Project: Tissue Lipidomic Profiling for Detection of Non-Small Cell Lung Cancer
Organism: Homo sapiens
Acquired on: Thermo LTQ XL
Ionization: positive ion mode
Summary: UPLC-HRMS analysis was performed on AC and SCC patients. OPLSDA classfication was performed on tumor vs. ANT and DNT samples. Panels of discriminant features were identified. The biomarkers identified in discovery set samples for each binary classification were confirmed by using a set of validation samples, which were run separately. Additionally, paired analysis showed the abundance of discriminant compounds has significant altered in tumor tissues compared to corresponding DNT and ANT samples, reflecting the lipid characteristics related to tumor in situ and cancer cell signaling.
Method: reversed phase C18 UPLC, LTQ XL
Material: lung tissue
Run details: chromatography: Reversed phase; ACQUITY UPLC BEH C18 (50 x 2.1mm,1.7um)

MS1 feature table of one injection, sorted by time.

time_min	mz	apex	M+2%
1.61	314.3430	2.1e4	-
1.61	563.5138	1.8e4	-
1.61	563.5871	1.8e4	-
1.61	282.2958	1.7e4	-
1.61	199.0767	1.6e4	-
1.61	372.3480	1.3e4	-
1.61	282.2641	1.2e4	-
1.61	524.2986	1.2e4	-
1.67	105.0422	9.7e4	-
1.67	585.5340	7.6e4	-
1.67	550.3883	4.7e4	-
1.67	452.3145	3.4e4	-
1.67	320.2363	3.1e4	-
1.67	619.6146	2.9e4	-
1.67	424.2832	2.5e4	-
1.67	665.5781	1.8e4	-
1.67	506.4219	1.6e4	-
1.67	496.3769	1.2e4	-
1.67	131.0947	1.2e4	-
1.67	624.5343	1.2e4	-
1.67	366.2323	8.2e3	-
1.73	442.3902	2.3e4	-
1.73	197.2241	1.6e4	-
1.73	199.0788	1.4e4	-
1.73	282.2936	1.1e4	-
1.73	273.5057	8.9e3	-
1.73	458.3064	8.5e3	-
1.73	429.1767	8.0e3	-
1.80	504.3063	2.5e4	-
1.80	386.3273	2.1e4	-
1.80	589.5678	1.8e4	-
1.80	314.3066	1.8e4	-
1.86	308.2959	2.6e4	-
1.86	688.3713	2.1e4	-
1.86	568.4287	1.8e4	-
1.93	102.1276	1.0e5	-
1.93	551.5521	1.4e4	-
1.93	296.2960	1.3e4	-
1.99	615.5837	3.2e4	-
1.99	577.5670	7.4e3	-
1.99	602.4635	7.4e3	-
2.06	538.3880	5.6e4	-
2.06	351.3382	3.4e4	-
2.06	931.6543	2.5e4	11
2.06	536.4086	2.4e4	-
2.06	488.3120	1.7e4	-
2.10	628.1964	3.3e4	21
2.10	162.1129	1.4e4	-
2.10	426.4679	1.3e4	-
2.10	492.3454	1.3e4	-
2.10	466.3164	1.1e4	-
2.14	358.2783	8.9e3	-
2.18	562.4242	2.1e4	-
2.18	813.5741	1.0e4	-
2.18	116.1433	7.9e3	-
2.23	184.0740	4.2e4	-
2.23	655.6364	3.8e4	-
2.23	791.5618	1.1e4	-
2.27	350.3042	9.8e4	-
2.27	447.3273	2.1e4	-
2.27	747.5351	2.0e4	-
2.27	354.3377	1.6e4	-
2.27	167.0133	1.4e4	-
2.27	769.5490	1.4e4	-
2.27	485.5049	7.7e3	-
2.31	716.4032	5.9e4	6
2.31	950.6381	2.2e4	22
2.31	621.6305	1.5e4	-
2.31	565.5677	1.4e4	-
2.31	725.5227	1.2e4	-
2.31	387.2694	7.9e3	-
2.35	121.1224	6.2e4	-
2.35	306.2783	3.4e4	-
2.35	406.3302	3.0e4	-
2.35	1130.0397	2.3e4	-
2.35	703.5088	1.5e4	-
2.35	318.3014	1.4e4	-
2.35	284.3041	9.6e3	-
2.35	480.3457	8.0e3	-
2.39	301.3228	1.0e5	-
2.39	105.0422	5.0e4	-
2.39	615.5814	1.2e4	-
2.39	310.3018	1.0e4	-
2.43	1182.0712	3.0e4	-
2.43	647.6466	3.0e4	8
2.43	641.5964	2.5e4	-
2.43	1208.0870	2.4e4	33
2.43	1156.0548	2.1e4	-
2.43	681.4956	1.2e4	-
2.43	283.7539	1.1e4	-
2.43	197.2284	1.0e4	-
2.47	578.4197	3.6e4	-
2.47	310.3192	1.1e4	-
2.47	310.3037	1.1e4	-
2.47	659.4827	1.1e4	-
2.47	619.6366	8.9e3	-
2.47	591.5839	8.5e3	-
2.51	637.4694	1.6e4	-
2.55	615.4567	1.3e4	-
2.60	671.6476	8.8e4	4
2.60	353.3541	7.6e4	-
2.60	593.4438	1.3e4	-
2.60	358.3090	1.2e4	-
2.60	638.3388	8.4e3	-
2.60	371.3169	7.9e3	-
2.68	536.3727	4.8e4	-
2.68	604.4352	1.8e4	-
2.68	571.4305	1.2e4	-
2.73	742.6381	1.3e4	-
2.74	490.4267	2.6e4	-
2.74	549.4171	1.3e4	-
2.74	122.0965	1.2e4	-
2.80	527.4038	1.5e4	-
2.80	673.6620	8.3e3	-
2.82	596.4174	2.1e4	6
2.82	505.3909	1.1e4	-
2.91	562.4241	1.3e4	-
2.91	536.4085	1.0e4	-
2.94	368.4263	1.8e4	-
2.94	538.1457	1.4e4	-
2.98	237.0926	7.4e4	-
2.98	177.0345	5.6e4	-
2.98	121.1224	5.0e4	-
2.98	171.1498	3.4e4	-
2.98	332.1870	2.4e4	-
2.98	311.0148	2.2e4	-
2.98	167.0134	1.4e4	-
2.98	144.1022	1.3e4	-
2.98	162.1130	1.3e4	-
2.98	142.0266	7.6e3	-
2.98	100.0756	7.3e3	-
3.00	279.1606	7.1e4	-
3.00	184.0741	4.9e4	-
3.00	104.1069	4.8e4	-
3.00	104.0705	2.1e4	-
3.00	136.0620	8.2e3	-
3.00	251.1446	7.4e3	-
3.03	116.1434	1.3e4	-
3.04	228.1506	3.6e4	-
3.04	622.4457	1.7e4	6
3.04	250.9571	1.3e4	-
3.07	564.4408	8.2e4	2
3.09	121.1224	4.5e4	-
3.11	588.4399	1.1e4	-
3.13	130.1592	1.0e4	-
3.13	130.0864	8.8e3	-
3.16	520.3778	3.9e4	-
3.18	494.3623	9.5e4	2
3.20	325.2685	1.3e4	-
3.22	103.8512	2.0e4	-
3.22	435.3481	1.5e4	-
3.22	103.9626	1.2e4	-
3.22	955.5714	9.7e3	27
3.22	939.5971	9.2e3	23
3.22	962.6739	7.5e3	18
3.27	702.2161	2.5e4	25
3.36	610.4339	8.7e4	4
3.36	104.1069	3.9e4	-
3.38	546.3930	1.3e4	-
3.38	586.4695	1.3e4	-
3.38	642.4378	8.0e3	-
3.42	410.3192	1.7e4	-
3.42	103.1309	1.2e4	-
3.45	382.3692	1.1e4	-
3.49	488.3961	8.0e4	2
3.49	184.0741	4.2e4	-
3.49	356.3536	1.9e4	-
3.51	536.4688	5.6e4	3
3.51	385.3521	4.7e4	-
3.51	186.0444	9.5e3	-
3.51	228.1968	7.5e3	-
3.53	121.1224	5.4e4	-
3.53	475.3587	1.7e4	-
3.55	406.3303	3.9e4	-
3.55	713.6247	9.4e3	-
3.61	318.3017	9.6e3	-
3.63	675.7323	2.3e4	-
3.63	675.5908	1.1e4	-
3.63	752.6356	8.0e3	-
3.63	676.7609	7.6e3	-
3.64	675.7385	2.6e4	13
3.64	338.3238	2.3e4	-
3.64	675.6083	1.7e4	-
3.64	675.5837	1.6e4	-
3.64	675.7725	1.5e4	-
3.64	676.7223	1.4e4	-
3.64	338.3174	1.0e4	-
3.64	338.3752	8.8e3	-
3.64	494.3038	8.6e3	-
3.64	338.3078	8.4e3	-
3.64	676.5826	7.8e3	-
3.66	676.6297	1.9e4	-
3.66	676.7288	1.9e4	-
3.66	197.2278	1.7e4	-
3.66	313.3307	1.3e4	-
3.66	273.5056	1.0e4	-
3.66	199.0764	8.7e3	-
3.66	169.1725	8.5e3	-
3.66	675.8840	8.4e3	-
3.66	376.2986	8.4e3	-
3.67	1268.1819	6.7e4	37
3.67	105.0422	5.7e4	-
3.67	168.9220	1.7e4	-
3.67	1032.4872	1.3e4	-
3.67	829.7921	1.2e4	-
3.67	678.7017	1.2e4	-
3.67	1294.1944	9.4e3	50
3.67	676.5972	8.2e3	-
3.67	1031.9177	7.7e3	-
3.70	675.6159	2.4e4	-
3.70	675.7535	2.0e4	-
3.70	777.7039	2.0e4	-
3.70	283.7539	1.5e4	-
3.70	338.3575	1.3e4	-
3.70	338.3667	1.1e4	-
3.70	199.0792	9.2e3	-
3.72	676.6641	5.3e4	-
3.72	735.6564	3.0e4	12
3.72	338.3632	1.7e4	-
3.72	676.7415	1.0e4	-
3.72	338.3109	8.1e3	-
3.74	312.3274	7.7e4	-
3.74	121.1224	6.9e4	-
3.74	338.3356	4.4e4	-
3.74	1029.9138	2.7e4	-
3.75	338.3514	5.1e4	-
3.75	197.2230	1.4e4	-
3.75	675.6157	1.3e4	-
3.77	560.5045	9.2e3	-
3.78	834.5295	8.6e3	-
3.80	514.3692	8.9e3	-
3.82	197.2278	8.4e3	-
3.86	624.4489	2.2e4	6
3.94	121.1224	6.0e4	-
3.94	250.9571	7.4e3	-
3.96	167.0134	7.4e3	-
3.98	423.3477	9.0e3	-
4.03	100.1120	7.4e3	-
4.05	632.4675	4.7e4	4
4.05	118.0863	4.4e4	-
4.05	884.5475	3.9e4	12
4.05	122.0965	1.4e4	-
4.05	564.4039	1.3e4	-
4.05	130.1592	1.1e4	-
4.07	538.3886	6.1e4	2
4.07	498.4525	9.5e3	-
4.09	184.0741	2.9e4	-
4.09	332.1870	2.2e4	-
4.09	280.1637	9.8e3	-
4.09	810.5295	7.8e3	-
4.09	493.3509	7.7e3	-
4.11	670.4708	5.4e4	6
4.16	279.1605	7.0e4	-
4.16	177.0345	4.1e4	-
4.22	228.1506	2.9e4	-
4.22	171.1498	2.7e4	-
4.22	536.5051	1.9e4	-
4.22	123.0553	1.2e4	-
4.22	274.2753	9.6e3	-
4.22	144.1022	9.1e3	-
4.25	612.1656	3.6e4	18
4.25	647.5146	2.0e4	7
4.25	786.5302	1.4e4	-
4.25	315.1603	8.1e3	-
4.29	590.4562	3.4e4	3
4.31	570.4452	6.3e4	4
4.36	564.4398	7.7e3	-
4.36	886.5612	7.3e3	-
4.38	689.6937	1.3e4	-
4.38	352.3585	8.4e3	-
4.42	673.5304	4.2e4	7
4.44	700.4937	5.2e4	-
4.50	594.4508	2.1e4	-
4.50	429.4060	1.4e4	-
4.50	228.1968	9.5e3	-
4.50	620.4663	8.0e3	-
4.52	121.1224	8.5e4	-
4.52	118.0863	4.8e4	-
4.52	177.0345	4.2e4	-
4.52	174.1607	3.5e4	-
4.52	776.5251	3.3e4	6
4.54	548.4091	7.1e4	3
4.54	802.5405	3.1e4	-
4.54	311.0147	1.8e4	-
4.54	116.1434	1.7e4	-
4.56	522.3930	2.2e4	-
4.62	698.5009	3.6e4	-
4.62	776.2344	3.2e4	26
4.62	852.5563	3.1e4	13
4.62	750.5665	1.5e4	-
4.64	726.5099	7.5e4	8
4.64	618.4873	3.5e4	-
4.70	556.5317	9.4e4	4
4.70	449.3952	1.1e4	-
4.72	469.3661	1.5e4	-
4.72	915.7429	7.4e3	-
4.76	448.3924	4.8e4	-
4.76	676.4934	3.6e4	6
4.76	776.5822	1.5e4	10
4.78	774.5666	2.3e4	-
4.78	1226.8112	1.1e4	36
4.82	385.3520	6.6e4	-
4.82	431.3534	5.9e4	-
4.82	410.4001	8.5e3	-
4.82	328.2858	8.1e3	-
4.82	948.5614	7.3e3	-
4.84	838.5625	7.4e4	10
4.84	886.5631	7.2e4	9
4.84	862.5627	5.4e4	-
4.84	104.1069	3.9e4	-
4.84	762.5302	1.9e4	-
4.84	384.3842	1.9e4	-
4.84	367.3372	1.8e4	-
4.84	634.4820	9.7e3	-
4.84	720.5187	9.2e3	-
4.86	608.4665	1.5e4	-
4.88	782.5709	1.3e4	-
4.90	661.5299	2.2e4	-
4.92	746.5342	1.1e4	-
4.92	786.5293	8.6e3	-
4.93	800.5814	9.3e3	-
4.93	383.3319	7.6e3	-
4.95	703.7107	1.0e5	4
4.97	512.4855	2.1e4	-
4.97	512.5241	2.1e4	-
4.97	512.5309	1.0e4	-
5.01	664.4927	8.5e3	-
5.01	771.5190	7.8e3	-
5.03	121.1224	8.6e4	-
5.03	383.4008	3.0e4	-
5.04	780.5467	2.5e4	-
5.04	102.7310	1.3e4	-
5.04	815.5645	8.8e3	-
5.06	878.5728	6.9e4	13
5.06	862.5626	6.8e4	12
5.06	678.6978	3.3e4	-
5.06	357.3850	1.3e4	-
5.06	197.2238	9.0e3	-
5.06	793.4997	7.9e3	-
5.12	634.4829	6.6e4	3
5.12	687.5453	1.6e4	8
5.12	714.5086	1.4e4	-
5.15	888.5784	5.5e4	13
5.15	712.5296	1.3e4	-
5.21	691.5410	4.7e4	5
5.21	703.5129	3.8e4	-
5.21	102.0912	2.7e4	-
5.21	740.5245	1.9e4	9
5.21	836.5457	1.4e4	-
5.21	826.5368	1.0e4	-
5.21	580.4712	9.3e3	-
5.21	776.5241	9.1e3	-
5.25	804.5874	1.0e4	-
5.25	804.5238	9.4e3	-
5.25	754.5712	7.3e3	-
5.27	858.4838	2.2e4	22
5.27	429.3739	1.2e4	-
5.29	521.3822	2.5e4	-
5.29	650.5370	2.0e4	-
5.29	544.4581	1.1e4	-
5.34	100.0643	1.5e4	-
5.34	698.5016	1.4e4	-
5.36	675.6786	4.3e4	-
5.36	752.5845	1.4e4	19
5.36	526.4841	1.3e4	-
5.41	750.5667	1.2e4	-
5.43	566.4197	2.8e4	-
5.43	850.5460	2.3e4	-
5.43	874.5455	1.5e4	-
5.43	103.1116	1.3e4	-
5.43	690.5082	1.3e4	-
5.43	772.5512	1.2e4	-
5.43	802.5379	1.1e4	-
5.43	841.5697	9.7e3	-
5.45	676.6814	1.9e4	-
5.48	482.4581	4.4e4	-
5.48	428.3658	1.2e4	-
5.50	1208.8002	8.5e3	-
5.52	880.5866	2.6e4	21
5.52	762.5097	2.1e4	11
5.54	716.5250	5.3e4	5
5.54	808.5140	8.8e3	-
5.54	197.2217	8.5e3	-
5.54	890.5933	7.9e3	-
5.56	722.5353	4.3e4	-
5.56	766.5409	3.7e4	10
5.56	678.5474	2.1e4	-
5.56	445.3686	1.4e4	-
5.56	675.4913	9.7e3	-
5.56	763.5319	8.4e3	-
5.56	1215.7713	7.5e3	53
5.57	676.5277	9.2e3	-
5.59	697.5270	2.4e4	-
5.59	745.5088	1.1e4	-
5.61	678.4662	8.7e3	-
5.63	508.4736	3.8e4	-
5.63	926.5770	2.2e4	-
5.63	676.5713	1.1e4	-
5.64	700.4908	2.4e4	-
5.64	698.5298	1.4e4	-
